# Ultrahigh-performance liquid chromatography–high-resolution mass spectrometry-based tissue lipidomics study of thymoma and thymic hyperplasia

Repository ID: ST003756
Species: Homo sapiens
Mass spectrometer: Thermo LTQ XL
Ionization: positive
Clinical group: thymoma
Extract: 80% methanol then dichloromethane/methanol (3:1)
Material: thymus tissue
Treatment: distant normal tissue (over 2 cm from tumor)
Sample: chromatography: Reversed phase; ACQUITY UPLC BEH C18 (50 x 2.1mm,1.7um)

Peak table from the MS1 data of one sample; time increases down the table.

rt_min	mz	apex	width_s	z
8.05	429.262	8.1e3	12	-
8.05	192.400	5.6e3	13	-
8.06	794.539	2.3e4	10	1
8.06	768.527	2.3e4	7	1
8.06	768.658	2.1e4	15	1
8.06	794.673	2.0e4	14	1
8.06	720.578	2.0e4	29	1
8.06	196.806	1.7e4	6	-
8.06	768.513	1.6e4	12	1
8.06	610.139	1.4e4	5	-
8.06	884.554	1.3e4	14	1
8.06	768.692	1.1e4	12	-
8.06	768.497	1.1e4	18	1
8.06	769.653	1.0e4	12	-
8.06	768.481	9.8e3	10	-
8.06	794.491	8.3e3	12	-
8.08	502.290	3.4e4	14	-
8.08	768.632	3.0e4	13	1
8.08	743.576	2.9e4	12	-
8.08	795.582	2.1e4	15	-
8.08	768.540	1.6e4	15	1
8.08	768.505	1.1e4	12	1
8.08	702.585	7.7e3	13	-
8.08	768.458	6.0e3	10	3
8.08	768.731	5.8e3	12	-
8.09	795.569	1.4e4	13	-
8.09	910.570	1.1e4	13	-
8.09	795.666	1.0e4	10	-
8.11	198.653	1.1e4	15	-
8.13	742.573	6.2e4	13	-
8.13	794.631	4.1e4	9	1
8.13	816.583	1.8e4	15	1
8.13	794.548	1.5e4	13	1
8.13	794.681	1.5e4	16	-
8.13	196.808	1.5e4	13	-
8.13	794.506	1.2e4	12	-
8.13	794.696	1.1e4	13	1
8.13	794.764	9.3e3	5	-
8.13	503.294	7.5e3	16	-
8.13	256.175	6.7e3	42	-
8.14	794.660	2.2e4	13	1
8.14	911.573	6.1e3	13	-
8.16	794.557	1.7e4	19	-
8.16	429.272	6.0e3	18	-
8.17	783.570	4.2e4	18	-
8.19	660.637	1.3e4	48	-
8.21	794.578	2.5e4	5	-
8.21	766.570	8.0e3	22	1
8.22	794.497	7.4e3	16	-
8.24	522.522	1.3e4	14	1
8.24	122.096	6.7e3	15	-
8.26	522.594	1.1e4	16	1
8.26	810.543	6.9e3	12	1
8.27	810.670	7.4e3	10	-
8.27	810.528	6.8e3	16	1
8.27	810.517	6.4e3	14	-
8.29	860.612	2.7e4	16	-
8.29	810.572	1.5e4	19	1
8.29	594.579	1.5e4	12	1
8.29	834.571	7.5e3	14	1
8.29	280.162	6.9e3	18	-
8.30	798.597	5.2e4	17	1
8.32	727.534	1.1e4	14	-
8.32	746.506	7.0e3	10	1
8.32	837.597	6.4e3	14	-
8.32	724.551	6.4e3	11	1
8.35	810.551	6.1e3	11	-
8.35	810.532	5.6e3	12	-
8.39	268.299	2.2e4	11	-
8.39	311.330	8.2e3	9	-
8.39	780.586	7.3e3	17	1
8.40	196.810	1.2e4	16	-
8.40	747.597	9.9e3	15	-
8.40	765.575	8.1e3	14	-
8.40	930.602	8.0e3	13	1
8.40	780.550	7.1e3	11	1
8.40	832.577	6.2e3	20	-
8.42	838.619	4.3e4	18	-
8.42	863.631	2.1e4	23	1
8.42	807.613	8.7e3	15	-
8.42	138.054	8.2e3	21	-
8.42	731.488	6.5e3	14	-
8.42	685.432	6.0e3	15	-
8.42	708.447	5.6e3	10	-
8.44	754.535	3.8e4	14	1
8.44	777.558	9.3e3	33	-
8.44	151.096	6.2e3	21	-
8.44	460.267	6.2e3	37	-
8.45	907.607	6.8e4	13	1
8.45	116.070	1.8e4	46	-
8.47	118.085	8.4e4	7	-
8.47	764.571	1.6e4	14	-
8.49	102.091	3.8e4	121	-
8.49	708.491	2.1e4	12	1
8.49	104.070	1.9e4	62	-
8.49	708.538	1.8e4	9	1
8.49	610.538	1.1e4	10	1
8.49	551.299	7.2e3	10	-
8.49	708.556	6.4e3	10	-
8.49	734.524	6.3e3	12	-
